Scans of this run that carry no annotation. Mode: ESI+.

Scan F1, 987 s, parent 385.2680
m/z: 112.956 Int.: 55
m/z: 135.001 Int.: 58
m/z: 151.072 Int.: 85
m/z: 152.073 Int.: 100
m/z: 157.104 Int.: 73
m/z: 175.033 Int.: 64
m/z: 215.152 Int.: 55
m/z: 217.086 Int.: 85
m/z: 256.262 Int.: 67
m/z: 258.114 Int.: 58
m/z: 273.112 Int.: 55
m/z: 351.207 Int.: 58

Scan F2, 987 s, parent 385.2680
m/z: 78.981 Int.: 29
m/z: 174.060 Int.: 48
m/z: 175.033 Int.: 25
m/z: 179.071 Int.: 25
m/z: 217.083 Int.: 25
m/z: 227.022 Int.: 25
m/z: 227.038 Int.: 26
m/z: 231.148 Int.: 66
m/z: 233.091 Int.: 100
m/z: 237.006 Int.: 45
m/z: 270.974 Int.: 27
m/z: 344.206 Int.: 27
m/z: 345.195 Int.: 33
m/z: 367.226 Int.: 30

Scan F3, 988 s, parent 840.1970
m/z: 263.160 Int.: 2
m/z: 355.075 Int.: 3
m/z: 359.057 Int.: 2
m/z: 397.336 Int.: 4
m/z: 426.990 Int.: 2
m/z: 533.447 Int.: 3
m/z: 636.837 Int.: 2
m/z: 637.300 Int.: 3
m/z: 642.571 Int.: 5
m/z: 650.299 Int.: 2
m/z: 724.669 Int.: 4
m/z: 739.249 Int.: 3
m/z: 798.921 Int.: 2
m/z: 840.197 Int.: 100

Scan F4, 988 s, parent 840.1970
m/z: 216.916 Int.: 3
m/z: 353.058 Int.: 5
m/z: 431.918 Int.: 4
m/z: 432.910 Int.: 5
m/z: 521.045 Int.: 5
m/z: 568.978 Int.: 12
m/z: 590.897 Int.: 4
m/z: 592.372 Int.: 5
m/z: 604.403 Int.: 5
m/z: 636.845 Int.: 4
m/z: 659.862 Int.: 4
m/z: 669.213 Int.: 4
m/z: 828.732 Int.: 4
m/z: 840.202 Int.: 100

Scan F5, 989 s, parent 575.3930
m/z: 243.942 Int.: 100
m/z: 325.945 Int.: 41
m/z: 355.065 Int.: 31
m/z: 355.083 Int.: 74
m/z: 356.026 Int.: 41
m/z: 395.007 Int.: 35
m/z: 397.225 Int.: 36
m/z: 405.782 Int.: 36
m/z: 445.945 Int.: 48
m/z: 545.315 Int.: 57
m/z: 549.280 Int.: 38

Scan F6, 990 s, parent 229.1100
m/z: 102.960 Int.: 7
m/z: 107.062 Int.: 7
m/z: 133.058 Int.: 6
m/z: 148.087 Int.: 100
m/z: 172.100 Int.: 15
m/z: 189.116 Int.: 12
m/z: 201.099 Int.: 8
m/z: 214.103 Int.: 12

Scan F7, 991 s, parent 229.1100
m/z: 78.036 Int.: 13
m/z: 80.050 Int.: 13
m/z: 99.077 Int.: 5
m/z: 104.052 Int.: 5
m/z: 107.061 Int.: 15
m/z: 130.124 Int.: 12
m/z: 131.060 Int.: 17
m/z: 148.090 Int.: 100
m/z: 149.079 Int.: 5
m/z: 157.059 Int.: 5
m/z: 172.081 Int.: 7
m/z: 172.091 Int.: 14
m/z: 172.099 Int.: 9
m/z: 189.118 Int.: 9

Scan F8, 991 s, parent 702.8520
m/z: 226.949 Int.: 100
m/z: 226.959 Int.: 28
m/z: 227.960 Int.: 3
m/z: 294.945 Int.: 17
m/z: 362.929 Int.: 89
m/z: 363.944 Int.: 4
m/z: 392.702 Int.: 3
m/z: 418.385 Int.: 4
m/z: 430.803 Int.: 3
m/z: 430.910 Int.: 22
m/z: 430.926 Int.: 23
m/z: 431.919 Int.: 11
m/z: 468.292 Int.: 3
m/z: 510.437 Int.: 3

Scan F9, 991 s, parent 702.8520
m/z: 158.975 Int.: 4
m/z: 174.024 Int.: 5
m/z: 226.953 Int.: 100
m/z: 227.955 Int.: 10
m/z: 294.948 Int.: 5
m/z: 337.209 Int.: 4
m/z: 362.924 Int.: 78
m/z: 362.939 Int.: 63
m/z: 363.932 Int.: 8
m/z: 363.947 Int.: 6
m/z: 430.901 Int.: 16
m/z: 430.917 Int.: 28
m/z: 604.386 Int.: 8
m/z: 689.278 Int.: 9

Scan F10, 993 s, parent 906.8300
m/z: 226.948 Int.: 26
m/z: 362.931 Int.: 31
m/z: 430.920 Int.: 65
m/z: 498.903 Int.: 100
m/z: 499.917 Int.: 11
m/z: 514.881 Int.: 9
m/z: 515.893 Int.: 22
m/z: 566.857 Int.: 12
m/z: 566.891 Int.: 69
m/z: 567.895 Int.: 9
m/z: 634.865 Int.: 47
m/z: 634.891 Int.: 42
m/z: 702.865 Int.: 39
m/z: 770.854 Int.: 10

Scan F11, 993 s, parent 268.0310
m/z: 103.956 Int.: 47
m/z: 127.950 Int.: 10
m/z: 127.959 Int.: 6
m/z: 128.947 Int.: 6
m/z: 128.954 Int.: 8
m/z: 144.982 Int.: 22
m/z: 168.982 Int.: 82
m/z: 169.983 Int.: 8
m/z: 186.007 Int.: 15
m/z: 210.010 Int.: 98
m/z: 211.005 Int.: 100
m/z: 212.005 Int.: 8
m/z: 227.033 Int.: 21
m/z: 227.042 Int.: 11

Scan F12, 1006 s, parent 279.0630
m/z: 113.875 Int.: 2
m/z: 151.905 Int.: 2
m/z: 153.909 Int.: 1
m/z: 173.051 Int.: 2
m/z: 201.047 Int.: 100
m/z: 202.051 Int.: 10
m/z: 202.063 Int.: 3

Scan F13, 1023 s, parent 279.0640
m/z: 133.031 Int.: 1
m/z: 151.921 Int.: 1
m/z: 173.053 Int.: 5
m/z: 177.908 Int.: 1
m/z: 201.046 Int.: 100
m/z: 201.057 Int.: 20
m/z: 202.053 Int.: 10
m/z: 243.052 Int.: 1

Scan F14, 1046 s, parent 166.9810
m/z: 81.078 Int.: 13
m/z: 83.937 Int.: 4
m/z: 84.935 Int.: 3
m/z: 84.961 Int.: 100
m/z: 84.966 Int.: 42
m/z: 85.967 Int.: 4
m/z: 112.037 Int.: 4
m/z: 133.011 Int.: 5
m/z: 134.023 Int.: 4
m/z: 149.032 Int.: 7

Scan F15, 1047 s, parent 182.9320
m/z: 55.940 Int.: 4
m/z: 56.935 Int.: 3
m/z: 56.939 Int.: 5
m/z: 56.945 Int.: 10
m/z: 70.961 Int.: 4
m/z: 85.954 Int.: 3
m/z: 97.965 Int.: 36
m/z: 97.971 Int.: 100
m/z: 100.931 Int.: 20
m/z: 100.937 Int.: 12
m/z: 124.894 Int.: 25

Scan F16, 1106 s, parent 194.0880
m/z: 106.968 Int.: 5
m/z: 107.050 Int.: 100
m/z: 107.060 Int.: 15
m/z: 108.053 Int.: 10
m/z: 114.966 Int.: 11
m/z: 135.039 Int.: 9
m/z: 135.047 Int.: 44
m/z: 137.161 Int.: 7
m/z: 176.109 Int.: 6

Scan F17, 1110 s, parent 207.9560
m/z: 79.062 Int.: 6
m/z: 84.962 Int.: 100
m/z: 120.948 Int.: 7
m/z: 120.958 Int.: 18
m/z: 136.055 Int.: 6
m/z: 138.964 Int.: 13
m/z: 146.997 Int.: 6
m/z: 148.949 Int.: 6

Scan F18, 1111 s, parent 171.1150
m/z: 55.053 Int.: 5
m/z: 60.987 Int.: 8
m/z: 71.932 Int.: 53
m/z: 72.939 Int.: 18
m/z: 88.946 Int.: 8
m/z: 88.953 Int.: 18
m/z: 88.986 Int.: 6
m/z: 89.941 Int.: 100
m/z: 112.953 Int.: 5

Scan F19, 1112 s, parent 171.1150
m/z: 70.984 Int.: 10
m/z: 71.931 Int.: 51
m/z: 72.925 Int.: 7
m/z: 72.939 Int.: 11
m/z: 72.944 Int.: 16
m/z: 84.956 Int.: 6
m/z: 85.014 Int.: 7
m/z: 86.020 Int.: 7
m/z: 88.909 Int.: 6
m/z: 88.966 Int.: 10
m/z: 89.941 Int.: 100
m/z: 90.903 Int.: 14
m/z: 112.957 Int.: 30
m/z: 112.984 Int.: 8

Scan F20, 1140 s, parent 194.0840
m/z: 66.940 Int.: 8
m/z: 86.023 Int.: 11
m/z: 88.954 Int.: 13
m/z: 97.046 Int.: 8
m/z: 107.050 Int.: 100
m/z: 111.947 Int.: 8
m/z: 120.937 Int.: 6
m/z: 135.046 Int.: 62
m/z: 135.891 Int.: 7
m/z: 136.045 Int.: 6
m/z: 140.964 Int.: 7

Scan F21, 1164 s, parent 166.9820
m/z: 67.933 Int.: 6
m/z: 67.938 Int.: 13
m/z: 77.037 Int.: 3
m/z: 80.947 Int.: 4
m/z: 84.926 Int.: 3
m/z: 84.956 Int.: 85
m/z: 84.963 Int.: 100
m/z: 85.950 Int.: 5
m/z: 85.966 Int.: 4
m/z: 121.083 Int.: 4
m/z: 122.080 Int.: 4
m/z: 133.012 Int.: 4

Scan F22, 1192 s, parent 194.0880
m/z: 80.059 Int.: 13
m/z: 88.954 Int.: 8
m/z: 107.048 Int.: 24
m/z: 107.056 Int.: 12
m/z: 113.937 Int.: 5
m/z: 116.934 Int.: 6
m/z: 117.030 Int.: 6
m/z: 135.045 Int.: 100

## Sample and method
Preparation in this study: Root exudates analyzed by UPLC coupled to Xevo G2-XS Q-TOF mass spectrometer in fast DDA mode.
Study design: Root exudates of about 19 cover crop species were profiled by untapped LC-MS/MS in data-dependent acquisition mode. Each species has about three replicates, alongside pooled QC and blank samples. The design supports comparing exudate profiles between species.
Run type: pooled QC
Dataset: CoverCrop RootExudates LCMS/MS DDA
Accession: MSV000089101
